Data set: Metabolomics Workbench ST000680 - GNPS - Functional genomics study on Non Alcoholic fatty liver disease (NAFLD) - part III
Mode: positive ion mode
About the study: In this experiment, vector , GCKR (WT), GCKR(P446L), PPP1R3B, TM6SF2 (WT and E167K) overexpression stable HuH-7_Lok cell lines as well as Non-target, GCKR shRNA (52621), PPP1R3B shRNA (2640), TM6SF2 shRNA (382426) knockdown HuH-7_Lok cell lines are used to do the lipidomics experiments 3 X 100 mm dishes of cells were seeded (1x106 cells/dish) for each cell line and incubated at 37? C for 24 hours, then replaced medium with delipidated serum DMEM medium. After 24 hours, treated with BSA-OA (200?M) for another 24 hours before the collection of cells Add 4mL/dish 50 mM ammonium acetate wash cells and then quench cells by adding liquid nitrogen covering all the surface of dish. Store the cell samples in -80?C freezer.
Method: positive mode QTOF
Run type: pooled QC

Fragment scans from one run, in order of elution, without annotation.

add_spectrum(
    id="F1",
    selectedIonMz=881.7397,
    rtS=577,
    mzs=[881.731,796.655,579.534,576.513,59.062,625.533,821.676,864.812,577.520,285.218,603.501,823.674,597.477,269.227],
    intensities=[999,150,30,28,25,20,19,17,17,16,15,15,14,10]
)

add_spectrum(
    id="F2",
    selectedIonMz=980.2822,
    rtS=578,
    mzs=[980.279,429.089,503.108,355.070,281.051,341.017,221.083,963.254,415.037,295.103,207.031,369.123,147.065,977.145],
    intensities=[999,218,186,143,136,72,63,39,39,27,20,18,13,13]
)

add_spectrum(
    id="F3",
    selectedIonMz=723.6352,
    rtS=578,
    mzs=[723.627,663.457,607.389,551.324,59.062,706.728,608.546,495.254,495.279,706.541,706.506,552.333,607.356,607.437],
    intensities=[999,218,41,35,19,18,18,12,12,11,9,8,6,6]
)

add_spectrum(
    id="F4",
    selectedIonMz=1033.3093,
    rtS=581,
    mzs=[1033.299,71.062,219.947,219.101,69.046],
    intensities=[999,27,21,16,13]
)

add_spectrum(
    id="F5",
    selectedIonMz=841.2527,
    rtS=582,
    mzs=[495.439,841.252,355.063,601.513,371.099,521.461,429.088,575.497,341.015,623.496,823.681,602.531,281.052,545.467],
    intensities=[999,531,516,506,444,432,398,354,316,297,286,285,265,264]
)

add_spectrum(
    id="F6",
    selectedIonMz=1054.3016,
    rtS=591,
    mzs=[1054.299,355.070,429.089,503.108,281.051,221.084,1037.272,341.019,577.127,415.038,295.103,369.123,207.031,1050.927],
    intensities=[999,261,171,153,128,83,79,55,49,40,37,25,22,17]
)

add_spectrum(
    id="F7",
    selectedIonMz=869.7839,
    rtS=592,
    mzs=[852.718,574.493,572.477,576.506,596.475,573.489,598.492,548.476,571.474,575.504,595.473,547.471,597.489,600.505],
    intensities=[999,829,562,552,542,433,384,383,300,298,258,218,164,146]
)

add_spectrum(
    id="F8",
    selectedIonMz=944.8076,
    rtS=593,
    mzs=[599.505,647.505,927.744,623.508,597.488,625.523,649.521,337.275,311.235,645.493,621.486,601.518,909.725],
    intensities=[999,485,370,224,136,88,75,65,45,30,24,24,21]
)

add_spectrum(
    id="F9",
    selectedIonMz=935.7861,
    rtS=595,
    mzs=[935.783,850.701,59.063,932.818,853.679,918.790,918.762,900.833,875.615],
    intensities=[999,109,43,10,7,7,6,5,5]
)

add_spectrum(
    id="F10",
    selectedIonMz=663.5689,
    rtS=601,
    mzs=[607.393,495.263,551.331,439.200,663.571,369.353,383.140,661.331,327.077,439.226,607.448,251.047,161.132],
    intensities=[999,909,862,270,142,106,90,54,50,28,27,27,18]
)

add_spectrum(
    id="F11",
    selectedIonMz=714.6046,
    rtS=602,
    mzs=[369.350,714.603,367.337,385.349,385.333,255.212,147.114,175.146,189.167,177.169,159.116,161.129,391.281,135.115],
    intensities=[999,636,238,208,50,33,32,29,25,24,20,19,18,17]
)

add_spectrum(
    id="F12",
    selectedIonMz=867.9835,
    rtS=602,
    mzs=[580.522,850.719,579.538,611.871,88.115,601.500,578.536,594.507,571.473,565.590,563.818,550.497,547.470,799.688],
    intensities=[999,852,754,620,580,563,502,407,399,397,397,392,391,354]
)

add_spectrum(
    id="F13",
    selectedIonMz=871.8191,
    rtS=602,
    mzs=[854.733,576.506,574.491,598.492,575.503,573.488,597.489,600.507,599.505,572.477,836.724,571.473,602.524,261.221],
    intensities=[999,881,866,812,584,578,463,448,221,212,171,113,104,103]
)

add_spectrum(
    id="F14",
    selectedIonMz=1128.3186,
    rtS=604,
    mzs=[1128.318,429.089,355.070,503.108,281.051,1111.295,221.084,341.018,295.104,577.127,369.123,415.037,207.032,651.149],
    intensities=[999,216,194,87,85,80,67,50,37,30,26,26,19,17]
)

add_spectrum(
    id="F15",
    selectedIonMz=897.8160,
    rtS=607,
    mzs=[576.507,880.748,575.503,600.508,624.508,602.523,598.492,599.505,623.503,601.521,597.489,626.522,862.740,287.238],
    intensities=[999,774,645,569,357,324,316,301,173,167,162,142,94,87]
)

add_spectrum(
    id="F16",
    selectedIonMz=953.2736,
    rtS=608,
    mzs=[953.274,355.069,371.102,429.092,281.048,445.115,372.110,341.027,430.092,282.052,356.060,356.081,297.084,445.135],
    intensities=[999,356,303,162,153,151,126,83,78,76,70,69,66,65]
)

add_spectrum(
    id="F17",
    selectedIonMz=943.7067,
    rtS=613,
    mzs=[88.113,943.717,89.116,89.071,877.728,855.727],
    intensities=[999,714,124,57,54,37]
)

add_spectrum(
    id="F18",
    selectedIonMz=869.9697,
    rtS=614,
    mzs=[851.895,599.523,852.834,588.608,853.742,571.471,549.478,264.272,852.698,851.837,599.495,587.598,573.465,89.113],
    intensities=[999,466,444,369,333,273,267,247,222,222,186,184,182,144]
)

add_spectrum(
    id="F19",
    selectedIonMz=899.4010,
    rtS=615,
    mzs=[601.516,599.502,602.521,600.506,882.761,881.760,603.533,604.537,864.750,575.501,626.521,625.518,576.505,263.237],
    intensities=[999,792,640,589,532,222,194,182,73,61,60,58,57,43]
)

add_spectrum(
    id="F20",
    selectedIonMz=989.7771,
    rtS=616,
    mzs=[904.744,929.750,355.074,59.063,931.765,341.022,371.096,429.086,903.753,371.111,445.130,372.093,954.917,972.810],
    intensities=[999,81,53,49,48,27,26,25,25,23,21,16,16,15]
)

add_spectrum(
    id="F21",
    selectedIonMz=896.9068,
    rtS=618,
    mzs=[551.506,575.506,623.505,879.746,599.504,577.520,597.489,601.517,313.275,549.488,311.238,861.741,625.521,287.241],
    intensities=[999,736,706,506,432,264,167,115,88,76,71,54,52,49]
)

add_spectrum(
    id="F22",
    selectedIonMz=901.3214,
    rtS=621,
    mzs=[579.522,578.519,601.514,883.768,577.516,603.530,627.524,602.519,600.508,626.521,901.317,604.532,884.777,580.526],
    intensities=[999,852,704,399,376,360,351,299,292,261,207,146,144,128]
)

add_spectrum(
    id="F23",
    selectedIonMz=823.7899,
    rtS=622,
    mzs=[550.493,524.477,578.524,549.488,523.472,552.509,577.518,551.502,522.463,606.557,521.457,806.734,605.552,821.111],
    intensities=[999,630,538,519,345,292,236,168,82,54,43,27,21,16]
)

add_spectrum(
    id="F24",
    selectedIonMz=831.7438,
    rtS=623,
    mzs=[831.750,575.504,551.500,577.516,549.497,603.531,813.725,549.472,813.753,313.273,796.737,551.458,551.558,263.247],
    intensities=[999,537,410,203,143,128,54,48,44,37,19,16,16,14]
)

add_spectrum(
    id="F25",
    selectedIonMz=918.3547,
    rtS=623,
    mzs=[613.892,918.353,614.899,612.886,611.913,915.418,615.898],
    intensities=[999,938,216,210,25,17,12]
)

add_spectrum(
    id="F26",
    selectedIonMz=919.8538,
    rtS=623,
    mzs=[614.896,919.855,613.891,615.898,88.112,612.895],
    intensities=[999,568,482,240,90,25]
)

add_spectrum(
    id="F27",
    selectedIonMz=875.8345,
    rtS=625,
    mzs=[602.523,576.506,578.521,601.518,575.503,577.517,858.765,604.536,603.538,840.755,263.237,872.997,265.253,313.274],
    intensities=[999,899,880,707,684,667,530,250,120,99,97,79,50,49]
)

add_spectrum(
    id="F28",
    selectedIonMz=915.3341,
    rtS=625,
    mzs=[915.336,611.880,610.874,612.887,613.891,609.869,614.897,912.399],
    intensities=[999,555,523,347,152,60,20,9]
)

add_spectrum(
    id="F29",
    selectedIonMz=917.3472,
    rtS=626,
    mzs=[917.349,612.886,613.893,611.882,614.897,914.419,610.938],
    intensities=[999,900,659,154,98,18,11]
)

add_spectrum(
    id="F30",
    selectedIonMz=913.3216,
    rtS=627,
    mzs=[913.324,609.867,610.873,608.861,611.879,612.886,894.863,591.535,895.874,613.891,607.847,264.266,592.540,625.514],
    intensities=[999,226,214,213,128,75,74,33,32,28,19,15,13,8]
)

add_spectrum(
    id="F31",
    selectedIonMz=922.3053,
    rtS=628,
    mzs=[922.306,616.901,617.905,615.899,633.866,614.899,613.887,612.882],
    intensities=[999,20,18,16,10,7,7,6]
)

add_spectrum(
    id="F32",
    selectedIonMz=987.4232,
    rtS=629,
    mzs=[987.427,905.760,88.113,929.758,893.751,431.088,970.699,929.798,589.513,102.124],
    intensities=[999,728,91,48,18,16,12,11,9,8]
)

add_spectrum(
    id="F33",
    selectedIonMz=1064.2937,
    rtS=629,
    mzs=[1064.297,371.104,429.094,355.073,905.785,341.015,372.109,445.122,355.054,356.078,297.080,905.735,445.112,221.081],
    intensities=[999,225,187,138,128,119,103,99,95,89,81,71,70,35]
)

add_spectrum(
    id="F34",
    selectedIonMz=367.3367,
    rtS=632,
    mzs=[88.113,367.336,89.115,241.191,145.099,259.253,159.115,175.145,147.114,322.315,199.142,213.163,185.130,187.148],
    intensities=[999,644,389,53,52,52,43,41,36,32,29,28,24,22]
)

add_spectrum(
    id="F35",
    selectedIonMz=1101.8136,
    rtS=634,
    mzs=[1101.814,355.072,371.098,429.083,373.099,445.127,356.071,281.056,430.084,446.112,297.081,357.058,958.774,881.797],
    intensities=[999,286,270,175,138,118,117,94,78,64,62,60,56,54]
)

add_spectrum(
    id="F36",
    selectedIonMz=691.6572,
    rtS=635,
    mzs=[370.356,369.352,674.595,161.132,147.116,243.211,135.117,175.147,233.227,244.214,287.272,257.226,259.242],
    intensities=[999,793,33,27,24,18,17,14,13,12,12,11,11]
)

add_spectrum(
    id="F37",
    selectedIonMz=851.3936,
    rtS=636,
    mzs=[578.524,577.521,551.504,552.508,549.488,550.492,579.533,606.555,605.549,580.536,834.764,239.236,313.271,265.253],
    intensities=[999,995,586,569,71,68,38,35,35,34,22,21,15,14]
)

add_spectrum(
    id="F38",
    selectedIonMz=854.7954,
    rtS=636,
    mzs=[854.798,580.528,579.528,581.533,553.508,554.517,552.504,578.537,555.527,577.528,578.511,555.508,551.485,608.573],
    intensities=[999,213,152,149,116,97,76,44,43,30,27,24,18,16]
)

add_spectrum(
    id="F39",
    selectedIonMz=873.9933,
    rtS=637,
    mzs=[576.502,575.511,600.514,856.741,577.520,574.494,600.490,602.521,599.501,856.843,601.505,578.526,601.531,856.793],
    intensities=[999,435,418,376,311,290,259,227,193,177,151,141,125,109]
)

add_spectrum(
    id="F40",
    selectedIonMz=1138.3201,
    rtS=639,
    mzs=[1138.316,371.106,355.079,429.086,281.051,445.114,356.074,445.133,341.024,355.056,372.096,266.995,429.109,504.119],
    intensities=[999,187,158,126,121,109,82,78,77,69,68,57,52,38]
)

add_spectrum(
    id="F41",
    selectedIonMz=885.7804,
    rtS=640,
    mzs=[885.787,601.515,603.546,867.747,605.548,867.792,601.592,628.548,603.526,787.714,605.567,882.981,629.655,607.572],
    intensities=[999,115,49,33,31,29,26,17,17,16,14,14,12,11]
)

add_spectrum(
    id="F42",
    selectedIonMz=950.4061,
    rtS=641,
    mzs=[950.412,645.950,613.893,646.950,677.567,651.560,644.932,933.812,612.901,644.962,614.893,577.499,677.589,651.532],
    intensities=[999,433,234,47,34,24,22,19,12,12,11,10,10,9]
)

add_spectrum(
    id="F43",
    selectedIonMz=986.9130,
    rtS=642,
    mzs=[986.912,102.128,88.113,577.515,969.724,926.746,603.553,612.613,605.546,603.530,611.539,969.939,601.513],
    intensities=[999,139,31,24,15,15,14,12,12,12,9,7,6]
)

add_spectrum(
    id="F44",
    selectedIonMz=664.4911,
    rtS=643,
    mzs=[369.354,608.400,496.263,664.486,495.266,552.326,367.332,552.345,607.397,629.534,161.132,135.119,647.469,243.213],
    intensities=[999,327,273,197,140,130,84,58,57,55,43,32,28,26]
)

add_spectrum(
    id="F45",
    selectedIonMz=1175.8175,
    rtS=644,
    mzs=[1175.832,371.102,355.070,429.090,445.120,281.049,356.069,341.018,897.764,372.097,1158.997,373.090,446.124,266.994],
    intensities=[999,203,191,120,102,91,76,68,47,46,46,43,43,41]
)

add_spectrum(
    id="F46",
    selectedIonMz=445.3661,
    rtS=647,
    mzs=[341.015,417.396,427.344,429.097,186.113,428.386,289.297,403.335,85.103,95.085,185.119,165.089,109.099,305.250],
    intensities=[999,737,639,427,281,267,263,207,190,151,140,132,108,90]
)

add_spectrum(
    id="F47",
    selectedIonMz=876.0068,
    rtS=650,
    mzs=[602.521,576.509,578.525,577.521,575.509,601.518,858.754,604.540,590.548,603.532,858.887,580.527,602.586,314.275],
    intensities=[999,973,796,564,478,445,197,150,78,52,52,40,37,36]
)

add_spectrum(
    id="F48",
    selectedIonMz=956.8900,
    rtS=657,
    mzs=[659.598,599.504,939.833,657.579,661.614,655.568,601.519,607.566,633.582,921.821,683.602,605.552,629.550,603.535],
    intensities=[999,717,552,405,224,153,117,78,68,48,47,40,35,25]
)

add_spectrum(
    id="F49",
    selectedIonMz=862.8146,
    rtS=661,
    mzs=[862.818,589.553,563.535,565.555,845.808,575.500,577.523,591.578,603.540,561.521,563.495,845.889,605.535,575.527],
    intensities=[999,708,405,384,125,94,90,81,79,56,45,20,20,18]
)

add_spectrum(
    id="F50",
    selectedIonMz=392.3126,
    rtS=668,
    mzs=[149.023,150.026,167.034,280.163,168.037,279.155,121.029,71.086,113.132,314.929,262.151,57.071,122.031,271.935],
    intensities=[999,495,105,65,60,46,36,33,24,16,16,15,14,12]
)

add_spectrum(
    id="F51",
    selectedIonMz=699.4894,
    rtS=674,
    mzs=[699.493,579.536,601.520,601.491,371.376,617.506,447.239,369.362,244.212,682.461],
    intensities=[999,204,163,31,25,19,12,7,6,5]
)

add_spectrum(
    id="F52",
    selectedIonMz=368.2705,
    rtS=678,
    mzs=[88.112,89.116,368.270,199.968,102.123,90.119,323.967,90.111,199.955,165.973],
    intensities=[999,486,374,46,36,34,21,17,17,15]
)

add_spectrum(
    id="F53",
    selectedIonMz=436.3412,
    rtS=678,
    mzs=[436.338,149.021,377.127,391.284,261.052,419.346,279.161,217.064,391.267,149.037,167.029,217.053],
    intensities=[999,471,451,294,230,172,84,74,66,61,33,25]
)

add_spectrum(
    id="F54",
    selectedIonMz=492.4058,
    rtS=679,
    mzs=[102.127,492.408,149.025,60.087],
    intensities=[999,611,26,23]
)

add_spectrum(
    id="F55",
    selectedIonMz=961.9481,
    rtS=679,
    mzs=[662.614,664.632,604.538,688.631,576.505,661.612,603.534,663.623,575.500,660.602,687.627,659.599,690.654,944.880],
    intensities=[999,678,674,615,510,476,434,345,289,273,229,124,71,63]
)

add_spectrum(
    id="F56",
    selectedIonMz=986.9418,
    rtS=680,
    mzs=[687.630,601.518,689.645,969.889,603.534,629.552,685.610,659.597,263.237,983.782,425.396],
    intensities=[999,956,943,144,49,33,27,27,27,22,21]
)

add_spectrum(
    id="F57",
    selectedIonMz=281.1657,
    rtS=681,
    mzs=[151.027,150.026,149.023,281.166,207.091,206.089,205.084,121.027,122.034,123.035,93.033,94.037,205.096,65.043],
    intensities=[999,855,533,227,168,77,45,41,40,29,17,15,11,11]
)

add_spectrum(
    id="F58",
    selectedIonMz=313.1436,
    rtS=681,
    mzs=[149.023,91.054,313.142,205.089,269.029,88.122,139.117,187.030,84.081,105.033,296.202,295.192],
    intensities=[999,583,474,352,171,53,45,39,35,19,16,16]
)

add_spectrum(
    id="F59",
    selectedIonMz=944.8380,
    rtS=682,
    mzs=[944.850,647.580,623.581,645.613,369.351,671.625,927.871,645.559,926.951,927.953,673.662,603.539,576.516,575.508],
    intensities=[999,225,172,155,83,33,28,25,20,20,19,18,15,14]
)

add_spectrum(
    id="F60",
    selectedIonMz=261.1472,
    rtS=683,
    mzs=[242.972,98.974,226.191,201.060,99.971],
    intensities=[999,923,514,364,85]
)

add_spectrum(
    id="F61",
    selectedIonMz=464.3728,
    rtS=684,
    mzs=[464.377,74.098,447.120,335.170,447.501,343.010,88.112,341.019,431.084,343.021],
    intensities=[999,411,232,80,70,61,41,41,34,20]
)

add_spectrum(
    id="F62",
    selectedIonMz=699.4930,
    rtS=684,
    mzs=[699.499,601.517,579.532],
    intensities=[999,204,126]
)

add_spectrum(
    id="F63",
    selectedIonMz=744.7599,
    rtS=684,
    mzs=[744.762,727.732,447.495,603.532,279.233,184.071,419.394,543.582,464.504,431.466,307.272,298.285,347.370,177.123],
    intensities=[999,592,362,56,55,35,33,30,28,27,23,23,18,17]
)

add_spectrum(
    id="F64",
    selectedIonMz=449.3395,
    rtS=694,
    mzs=[449.341,59.063,386.901,301.140,356.087,367.250],
    intensities=[999,416,28,24,20,7]
)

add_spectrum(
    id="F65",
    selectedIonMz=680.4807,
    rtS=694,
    mzs=[663.454,607.394,551.334,495.277,495.254,551.306,439.216,439.194,383.143,551.372],
    intensities=[999,350,181,83,51,22,20,16,15,14]
)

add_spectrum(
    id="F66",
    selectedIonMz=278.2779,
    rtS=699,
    mzs=[149.023,158.012,205.086,98.976,218.066,218.038,121.027,243.125,217.971,159.030,200.973],
    intensities=[999,380,308,165,52,39,33,19,16,14,11]
)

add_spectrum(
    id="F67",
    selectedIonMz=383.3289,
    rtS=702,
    mzs=[383.333,301.140,301.214,81.072],
    intensities=[999,967,11,10]
)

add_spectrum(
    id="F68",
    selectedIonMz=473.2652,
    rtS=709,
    mzs=[473.266,413.269,59.064,88.112,415.272,301.137,414.283,413.301,352.859,413.040,284.942,102.129,226.999,378.938],
    intensities=[999,290,103,48,47,35,24,24,22,18,15,15,15,11]
)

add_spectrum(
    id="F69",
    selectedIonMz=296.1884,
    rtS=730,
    mzs=[149.023,279.159,205.085,121.028],
    intensities=[999,186,183,32]
)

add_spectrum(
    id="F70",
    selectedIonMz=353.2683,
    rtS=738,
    mzs=[353.264,74.097,75.102,248.980,232.987,232.920,292.981,226.995,293.066,292.861,80.952,266.156,128.954,118.971],
    intensities=[999,331,96,75,30,24,16,11,10,10,9,8,7,6]
)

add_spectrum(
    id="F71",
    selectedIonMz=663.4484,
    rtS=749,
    mzs=[663.454,607.392,551.328,495.267,439.203,383.139],
    intensities=[999,304,228,226,62,20]
)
